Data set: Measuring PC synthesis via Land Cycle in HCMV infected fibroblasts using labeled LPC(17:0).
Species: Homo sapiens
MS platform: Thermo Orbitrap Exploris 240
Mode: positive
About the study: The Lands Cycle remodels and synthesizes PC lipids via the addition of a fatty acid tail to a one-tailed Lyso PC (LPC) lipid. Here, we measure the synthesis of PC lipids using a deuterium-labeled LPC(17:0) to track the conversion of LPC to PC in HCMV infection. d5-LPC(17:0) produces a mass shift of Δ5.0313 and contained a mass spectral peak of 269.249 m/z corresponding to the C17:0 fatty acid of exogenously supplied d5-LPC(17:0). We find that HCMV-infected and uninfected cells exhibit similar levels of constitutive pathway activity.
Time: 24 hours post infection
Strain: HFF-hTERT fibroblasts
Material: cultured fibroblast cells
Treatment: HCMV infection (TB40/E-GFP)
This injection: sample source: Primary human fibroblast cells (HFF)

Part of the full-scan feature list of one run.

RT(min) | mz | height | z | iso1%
14.13 | 1276.855 | 9.1e4 | 2 | 136
14.14 | 934.914 | 6.0e4 | 1 | 67
14.17 | 990.942 | 1.6e5 | 1 | 56
14.17 | 1075.036 | 5.3e4 | 1 | 90
14.21 | 1016.957 | 9.2e4 | 1 | 60
14.21 | 1457.272 | 7.5e4 | 1 | 84
14.21 | 1101.051 | 5.4e4 | 1 | 58
14.27 | 1313.863 | 8.0e4 | 2 | 157
14.27 | 1459.283 | 6.1e4 | 1 | 83
14.27 | 880.831 | 5.1e4 | - | -
14.27 | 799.729 | 4.7e4 | - | -
14.27 | 794.774 | 4.6e4 | - | -
14.29 | 878.816 | 9.0e4 | - | -
14.32 | 1033.025 | 5.1e4 | - | -
14.33 | 932.972 | 1.4e5 | 1 | 67
14.33 | 848.878 | 7.4e4 | - | -
14.33 | 948.931 | 5.8e4 | - | -
14.35 | 831.852 | 7.4e4 | - | -
14.36 | 904.832 | 8.7e4 | - | -
14.36 | 968.863 | 5.8e4 | - | -
14.36 | 465.268 | 4.9e4 | - | -
14.38 | 1353.371 | 1.5e5 | 1 | 42
14.38 | 1351.872 | 1.4e5 | 1 | 81
14.38 | 945.867 | 4.9e4 | - | -
14.42 | 626.233 | 4.6e4 | - | -
14.43 | 295.190 | 4.7e4 | - | -
14.44 | 565.434 | 4.7e4 | - | -
14.46 | 1286.007 | 5.0e4 | 1 | 119
14.47 | 1281.052 | 2.3e5 | 1 | 79
14.47 | 1365.147 | 7.0e4 | 1 | 109
14.49 | 369.352 | 9.2e4 | - | -
14.49 | 866.868 | 9.1e4 | 1 | 59
14.49 | 787.729 | 8.6e4 | 1 | 57
14.49 | 782.774 | 5.6e4 | - | -
14.50 | 1388.382 | 8.2e4 | 2 | 94
14.53 | 904.832 | 9.3e4 | - | -
14.53 | 1485.302 | 5.2e4 | 1 | 79
14.53 | 585.484 | 4.7e4 | - | -
14.54 | 762.216 | 5.1e4 | - | -
14.61 | 1425.390 | 7.1e4 | 2 | 158
14.66 | 762.557 | 4.7e4 | - | -
14.70 | 1462.401 | 5.0e4 | 2 | 177
14.73 | 1263.187 | 7.3e4 | 1 | 107
14.81 | 1499.409 | 7.1e4 | 2 | 156
14.87 | 546.360 | 6.8e4 | - | -
14.91 | 1536.419 | 7.0e4 | 2 | 144
14.98 | 288.290 | 4.6e4 | - | -
15.01 | 1573.429 | 5.6e4 | - | -
15.03 | 499.436 | 5.0e4 | - | -
15.06 | 989.035 | 6.8e4 | 1 | 56
15.09 | 1610.938 | 6.8e4 | 2 | 100
15.14 | 1331.250 | 1.5e5 | 1 | 115
15.14 | 665.569 | 6.3e4 | - | -
15.17 | 1647.948 | 5.9e4 | 2 | 135
15.17 | 462.266 | 4.7e4 | - | -
15.20 | 904.832 | 9.4e4 | - | -
15.25 | 1685.956 | 8.4e4 | - | -
15.25 | 1686.454 | 8.1e4 | - | -
15.31 | 943.851 | 5.1e4 | - | -
15.34 | 1723.466 | 8.2e4 | - | -
15.35 | 495.272 | 4.6e4 | - | -
15.38 | 593.466 | 5.0e4 | - | -
15.39 | 364.160 | 4.7e4 | - | -
15.40 | 1759.473 | 8.4e4 | 1 | 72
15.40 | 1759.974 | 6.4e4 | - | -
15.47 | 1796.485 | 4.6e4 | 1 | 126
15.49 | 1797.984 | 5.9e4 | - | -
15.49 | 452.322 | 5.1e4 | - | -
15.50 | 279.249 | 4.7e4 | - | -
15.54 | 1834.993 | 5.6e4 | - | -
15.55 | 1399.312 | 6.4e4 | 1 | 84
15.65 | 258.270 | 8.1e4 | - | -
15.66 | 423.221 | 4.6e4 | - | -
15.68 | 1908.515 | 4.7e4 | - | -
15.75 | 613.515 | 6.8e4 | - | -
15.75 | 681.483 | 5.9e4 | - | -
15.79 | 471.405 | 4.9e4 | - | -
15.84 | 757.355 | 4.8e4 | - | -
15.91 | 878.817 | 9.2e4 | - | -
15.92 | 907.850 | 4.9e4 | - | -
15.94 | 277.180 | 6.5e4 | - | -
15.94 | 989.929 | 6.0e4 | - | -
15.94 | 963.913 | 4.7e4 | - | -
16.03 | 906.847 | 4.7e4 | - | -
16.03 | 878.728 | 4.7e4 | - | -
16.05 | 507.365 | 9.7e4 | - | -
16.09 | 401.184 | 5.7e4 | - | -
16.10 | 371.315 | 6.6e4 | - | -
16.10 | 509.212 | 5.1e4 | - | -
16.14 | 762.217 | 4.8e4 | - | -
16.19 | 443.231 | 5.7e4 | - | -
16.28 | 492.425 | 8.2e4 | - | -
16.38 | 401.185 | 5.0e4 | - | -
16.39 | 499.403 | 5.1e4 | - | -
16.49 | 512.337 | 4.6e4 | - | -
16.50 | 906.847 | 4.6e4 | - | -
16.56 | 258.270 | 1.1e5 | - | -
16.56 | 559.493 | 8.6e4 | - | -
16.57 | 497.382 | 1.2e5 | - | -
16.58 | 660.592 | 4.6e4 | - | -
16.61 | 399.338 | 5.9e4 | - | -
16.64 | 904.832 | 8.0e4 | - | -
16.64 | 700.252 | 6.0e4 | - | -
16.68 | 423.221 | 4.9e4 | - | -
16.69 | 495.272 | 4.8e4 | - | -
16.71 | 585.484 | 5.8e4 | - | -
16.72 | 804.504 | 4.9e4 | - | -
16.76 | 449.155 | 4.8e4 | - | -
16.82 | 988.924 | 7.7e4 | - | -
16.83 | 443.298 | 5.2e4 | - | -
16.87 | 904.830 | 5.9e4 | - | -
16.88 | 989.928 | 5.0e4 | - | -
16.90 | 453.225 | 2.2e5 | - | -
16.97 | 484.275 | 9.0e4 | - | -
16.97 | 968.863 | 5.4e4 | - | -
16.98 | 904.830 | 8.0e4 | - | -
16.98 | 532.448 | 5.2e4 | - | -
17.01 | 469.220 | 2.3e5 | - | -
17.04 | 532.275 | 7.3e4 | - | -
17.06 | 231.006 | 5.2e4 | - | -
17.08 | 878.816 | 9.3e4 | - | -
17.09 | 536.400 | 1.4e5 | - | -
17.09 | 963.913 | 5.5e4 | - | -
17.09 | 568.249 | 4.8e4 | - | -
17.10 | 535.152 | 7.6e4 | - | -
17.13 | 685.435 | 5.6e4 | - | -
17.14 | 472.217 | 9.6e4 | - | -
17.14 | 988.924 | 5.7e4 | - | -
17.16 | 580.405 | 4.7e4 | - | -
17.19 | 918.847 | 5.0e4 | - | -
17.20 | 467.165 | 1.1e5 | - | -
17.20 | 596.358 | 4.8e4 | - | -
17.21 | 401.185 | 6.5e4 | - | -
17.21 | 757.355 | 5.0e4 | - | -
17.23 | 427.173 | 3.4e5 | - | -
17.23 | 482.428 | 5.6e4 | - | -
17.24 | 690.499 | 5.5e4 | - | -
17.25 | 517.220 | 7.9e4 | - | -
17.25 | 540.535 | 4.8e4 | - | -
17.27 | 904.832 | 6.9e4 | - | -
17.27 | 491.231 | 5.5e4 | - | -
17.27 | 752.400 | 4.7e4 | - | -
17.31 | 626.233 | 5.4e4 | - | -
17.31 | 485.159 | 5.2e4 | - | -
17.32 | 666.312 | 4.9e4 | - | -
17.36 | 286.301 | 8.4e4 | - | -
17.36 | 768.707 | 6.1e4 | - | -
17.38 | 442.228 | 3.7e5 | - | -
17.38 | 471.214 | 3.1e5 | - | -
17.38 | 676.556 | 5.8e4 | - | -
17.39 | 441.188 | 6.8e4 | - | -
17.39 | 930.847 | 4.9e4 | - | -
17.41 | 786.493 | 5.1e4 | - | -
17.42 | 417.144 | 7.0e4 | - | -
17.42 | 521.439 | 4.7e4 | - | -
17.45 | 835.237 | 5.0e4 | - | -
17.46 | 707.355 | 7.5e4 | 1 | 47
17.46 | 295.190 | 4.8e4 | - | -
17.46 | 794.446 | 4.7e4 | - | -
17.50 | 428.176 | 8.4e4 | - | -
17.50 | 454.228 | 7.2e4 | - | -
17.50 | 399.338 | 5.6e4 | - | -
17.50 | 647.298 | 4.8e4 | - | -
17.54 | 684.322 | 8.5e4 | - | -
17.56 | 763.728 | 4.9e4 | - | -
17.57 | 506.347 | 7.8e4 | - | -
17.58 | 409.162 | 1.7e5 | - | -
17.58 | 904.832 | 9.3e4 | - | -
17.62 | 413.193 | 4.7e4 | - | -
17.64 | 401.184 | 7.2e4 | - | -
17.65 | 526.202 | 1.2e5 | - | -
17.65 | 665.308 | 9.8e4 | - | -
17.65 | 353.266 | 6.9e4 | - | -
17.67 | 725.365 | 1.4e5 | - | -
17.68 | 660.353 | 8.2e4 | - | -
17.68 | 493.258 | 7.9e4 | - | -
17.68 | 804.504 | 4.6e4 | - | -
17.71 | 461.309 | 6.2e4 | - | -
17.71 | 574.202 | 5.8e4 | - | -
17.71 | 396.229 | 5.8e4 | - | -
17.71 | 970.878 | 5.1e4 | - | -
17.71 | 918.847 | 4.7e4 | - | -
17.75 | 799.402 | 4.8e4 | - | -
17.76 | 494.411 | 1.4e5 | - | -
17.76 | 499.183 | 7.3e4 | - | -
17.78 | 683.318 | 1.8e5 | - | -
17.78 | 726.369 | 6.4e4 | - | -
17.79 | 648.405 | 4.7e4 | - | -
17.80 | 221.117 | 8.7e4 | - | -
17.80 | 773.365 | 5.6e4 | - | -
17.82 | 484.155 | 2.1e5 | - | -
17.82 | 878.817 | 8.0e4 | - | -
17.82 | 506.311 | 6.6e4 | - | -
17.83 | 457.136 | 1.2e5 | - | -
17.89 | 532.363 | 7.0e4 | - | -
17.89 | 904.830 | 6.4e4 | - | -
17.89 | 542.114 | 4.8e4 | - | -
17.93 | 554.347 | 7.4e4 | - | -
17.94 | 906.847 | 4.9e4 | - | -
17.95 | 611.413 | 6.0e4 | - | -
17.97 | 678.363 | 7.2e4 | - | -
17.97 | 811.757 | 6.3e4 | - | -
17.97 | 630.557 | 4.6e4 | - | -
17.98 | 461.290 | 5.8e4 | - | -
18.01 | 726.436 | 5.9e4 | - | -
18.01 | 576.417 | 5.4e4 | - | -
18.06 | 466.145 | 6.9e4 | - | -
18.08 | 878.817 | 8.1e4 | - | -
18.08 | 447.347 | 5.2e4 | - | -
18.09 | 508.192 | 5.4e4 | - | -
18.09 | 212.201 | 5.0e4 | - | -
18.15 | 569.366 | 1.9e5 | - | -
18.19 | 626.233 | 5.3e4 | - | -
18.23 | 593.466 | 5.8e4 | - | -
18.23 | 954.847 | 5.2e4 | - | -
18.26 | 767.412 | 5.9e4 | 1 | 59
18.27 | 945.866 | 5.6e4 | - | -
18.27 | 658.589 | 4.7e4 | - | -
18.31 | 904.832 | 7.6e4 | - | -
18.34 | 488.066 | 4.7e4 | - | -
18.38 | 381.297 | 8.7e4 | - | -
18.46 | 904.830 | 5.8e4 | - | -
18.49 | 918.847 | 4.8e4 | - | -
18.52 | 979.851 | 4.8e4 | - | -
18.56 | 752.400 | 4.8e4 | - | -
18.60 | 904.831 | 5.6e4 | - | -
18.61 | 380.352 | 1.0e5 | - | -
18.61 | 968.863 | 5.3e4 | - | -
18.67 | 341.305 | 5.4e4 | - | -
18.69 | 299.062 | 5.3e4 | - | -
18.72 | 904.830 | 6.5e4 | - | -
18.80 | 364.160 | 5.0e4 | - | -
18.82 | 878.816 | 6.9e4 | - | -
18.91 | 756.698 | 5.5e4 | - | -
18.97 | 484.275 | 8.2e4 | - | -
19.01 | 658.410 | 5.6e4 | - | -
19.02 | 579.271 | 6.3e4 | - | -
19.05 | 878.816 | 7.4e4 | - | -
19.13 | 904.832 | 6.0e4 | - | -
19.17 | 835.238 | 4.9e4 | - | -
19.24 | 946.878 | 5.1e4 | - | -
19.26 | 904.831 | 6.5e4 | - | -
19.39 | 228.232 | 5.5e4 | - | -
19.60 | 904.831 | 6.0e4 | - | -
19.89 | 904.833 | 7.0e4 | - | -
19.89 | 880.743 | 4.6e4 | - | -
19.93 | 988.922 | 5.8e4 | 1 | 72
19.98 | 420.345 | 7.6e4 | - | -
20.11 | 484.275 | 7.9e4 | - | -
20.17 | 904.831 | 5.3e4 | - | -
20.17 | 703.403 | 4.9e4 | - | -
20.23 | 904.832 | 5.5e4 | - | -
20.68 | 904.832 | 6.5e4 | - | -
20.68 | 968.863 | 4.8e4 | - | -
20.81 | 660.592 | 5.3e4 | - | -
20.81 | 576.417 | 4.8e4 | - | -
20.81 | 455.168 | 4.6e4 | - | -
20.82 | 878.816 | 7.5e4 | - | -
20.87 | 449.273 | 5.0e4 | - | -
20.96 | 703.584 | 8.9e4 | - | -
20.97 | 357.318 | 1.0e5 | - | -
21.02 | 878.728 | 5.1e4 | - | -
21.12 | 414.269 | 2.6e5 | 1 | 12
21.13 | 321.263 | 4.7e4 | - | -
21.16 | 904.832 | 6.9e4 | - | -
21.16 | 942.847 | 5.5e4 | 1 | 92
21.23 | 594.262 | 4.6e4 | - | -
21.29 | 968.862 | 4.7e4 | - | -
21.41 | 379.014 | 4.9e4 | - | -
21.50 | 882.759 | 4.6e4 | - | -
21.53 | 410.165 | 4.9e4 | - | -
21.55 | 989.928 | 5.3e4 | - | -
21.55 | 880.743 | 5.0e4 | - | -
21.57 | 947.882 | 4.8e4 | - | -
21.57 | 972.894 | 4.7e4 | - | -
21.61 | 521.772 | 5.1e4 | - | -
21.70 | 474.071 | 1.6e5 | - | -
21.78 | 572.437 | 5.8e5 | 1 | 26
21.78 | 520.363 | 5.6e5 | 1 | 35
21.78 | 876.801 | 5.6e5 | 1 | 62
21.78 | 502.410 | 5.4e5 | 1 | 31
21.78 | 535.397 | 5.3e5 | - | -
21.78 | 568.363 | 5.3e5 | - | -
21.78 | 585.484 | 5.2e5 | - | -
21.78 | 874.785 | 5.1e5 | 1 | 54
21.78 | 750.558 | 4.9e5 | 1 | 42
21.78 | 684.613 | 4.9e5 | 1 | 51
21.78 | 464.264 | 4.8e5 | 1 | 21
21.78 | 419.243 | 4.7e5 | 1 | 18
21.78 | 440.358 | 4.7e5 | 1 | 23
21.78 | 562.410 | 4.6e5 | 1 | 39
21.78 | 422.217 | 4.6e5 | 1 | 17
21.78 | 613.515 | 4.6e5 | - | -
21.78 | 616.463 | 4.6e5 | 1 | 32
21.78 | 660.489 | 4.4e5 | 1 | 29
21.78 | 542.426 | 4.4e5 | 1 | 30
21.78 | 897.772 | 4.2e5 | - | -
21.78 | 872.769 | 4.2e5 | - | -
21.78 | 454.374 | 4.2e5 | 1 | 22
21.78 | 498.400 | 4.1e5 | 1 | 35
21.78 | 680.480 | 3.9e5 | 1 | 36
21.78 | 450.358 | 3.7e5 | 1 | 26
21.78 | 445.270 | 3.6e5 | - | -
21.78 | 370.303 | 3.6e5 | - | -
21.78 | 209.201 | 3.6e5 | - | -
21.78 | 274.274 | 3.5e5 | 1 | 23
21.78 | 505.327 | 3.4e5 | - | -
21.78 | 630.478 | 3.3e5 | 1 | 38
21.78 | 550.353 | 3.2e5 | 1 | 42
21.78 | 572.488 | 3.2e5 | 1 | 40
21.78 | 396.332 | 3.1e5 | - | -
21.78 | 850.785 | 3.1e5 | 1 | 50
21.78 | 435.322 | 3.0e5 | - | -
21.78 | 419.316 | 3.0e5 | 1 | 29
21.78 | 460.306 | 2.9e5 | - | -
21.78 | 641.546 | 2.8e5 | - | -
21.78 | 377.196 | 2.8e5 | - | -
21.78 | 755.695 | 2.8e5 | - | -
21.78 | 712.644 | 2.7e5 | 1 | 58
21.78 | 410.348 | 2.6e5 | - | -
21.78 | 674.504 | 2.6e5 | 1 | 31
21.78 | 557.452 | 2.5e5 | - | -
21.78 | 662.608 | 2.5e5 | 1 | 32
21.78 | 514.395 | 2.4e5 | 1 | 23
21.78 | 700.635 | 2.4e5 | - | -
21.78 | 448.269 | 2.3e5 | - | -
21.78 | 516.332 | 2.2e5 | - | -
21.78 | 279.159 | 2.2e5 | - | -
21.78 | 531.272 | 2.2e5 | - | -
21.78 | 704.515 | 2.2e5 | 1 | 42
21.78 | 470.369 | 2.1e5 | - | -
21.78 | 341.269 | 2.1e5 | - | -
21.78 | 602.447 | 2.0e5 | - | -
21.78 | 366.373 | 2.0e5 | - | -
21.78 | 574.316 | 2.0e5 | - | -
21.78 | 961.898 | 1.9e5 | 1 | 59
21.78 | 848.769 | 1.9e5 | 1 | 73
21.78 | 426.343 | 1.9e5 | - | -
21.78 | 610.410 | 1.9e5 | - | -
21.78 | 646.473 | 1.8e5 | - | -
21.78 | 335.279 | 1.8e5 | - | -
21.78 | 894.753 | 1.8e5 | 1 | 50
21.78 | 488.337 | 1.8e5 | - | -
21.78 | 306.277 | 1.7e5 | - | -
21.78 | 415.212 | 1.7e5 | - | -
21.78 | 463.280 | 1.7e5 | - | -
21.78 | 363.157 | 1.6e5 | 1 | 39
21.78 | 904.832 | 1.6e5 | 1 | 75
21.78 | 866.817 | 1.6e5 | - | -
21.78 | 740.676 | 1.6e5 | 1 | 51
21.78 | 349.295 | 1.6e5 | - | -
21.78 | 934.878 | 1.6e5 | - | -
21.78 | 520.436 | 1.5e5 | 1 | 37
21.78 | 718.530 | 1.5e5 | 1 | 42
21.78 | 513.843 | 1.5e5 | - | -
21.78 | 537.535 | 1.5e5 | - | -
21.78 | 642.342 | 1.5e5 | - | -
21.78 | 396.347 | 1.5e5 | - | -
21.78 | 565.566 | 1.5e5 | - | -
21.78 | 493.269 | 1.5e5 | - | -
21.78 | 442.295 | 1.4e5 | - | -
21.78 | 512.264 | 1.4e5 | - | -
21.78 | 464.373 | 1.4e5 | - | -
21.78 | 702.400 | 1.4e5 | - | -
21.78 | 570.457 | 1.4e5 | - | -
21.78 | 932.863 | 1.3e5 | 1 | 59
21.78 | 382.316 | 1.3e5 | - | -
21.78 | 838.785 | 1.3e5 | - | -
21.78 | 526.431 | 1.3e5 | - | -
21.78 | 548.358 | 1.3e5 | - | -
21.78 | 372.347 | 1.3e5 | - | -
21.78 | 431.243 | 1.2e5 | - | -
21.78 | 906.848 | 1.2e5 | - | -
21.78 | 890.815 | 1.2e5 | - | -
21.78 | 302.305 | 1.2e5 | - | -
21.78 | 482.405 | 1.2e5 | - | -
21.78 | 282.279 | 1.2e5 | - | -
21.78 | 490.316 | 1.1e5 | - | -
21.78 | 256.184 | 1.1e5 | - | -
21.78 | 946.879 | 1.1e5 | 1 | 66
21.78 | 728.667 | 1.1e5 | - | -
21.78 | 511.280 | 1.0e5 | - | -
21.78 | 720.410 | 1.0e5 | - | -
21.78 | 881.756 | 1.0e5 | - | -
21.78 | 544.457 | 1.0e5 | - | -
21.78 | 312.326 | 1.0e5 | - | -
21.78 | 225.196 | 1.0e5 | - | -
21.78 | 412.189 | 1.0e5 | - | -
21.78 | 870.753 | 1.0e5 | - | -
21.78 | 379.305 | 9.7e4 | - | -
21.78 | 944.863 | 9.6e4 | - | -
21.78 | 488.301 | 9.6e4 | - | -
21.78 | 512.337 | 9.5e4 | - | -
21.78 | 762.557 | 8.8e4 | - | -
21.78 | 576.417 | 8.6e4 | - | -
21.78 | 762.457 | 8.5e4 | - | -
21.78 | 902.727 | 8.5e4 | - | -
21.78 | 230.248 | 8.1e4 | - | -
21.78 | 918.847 | 8.1e4 | - | -
21.78 | 722.526 | 7.8e4 | - | -
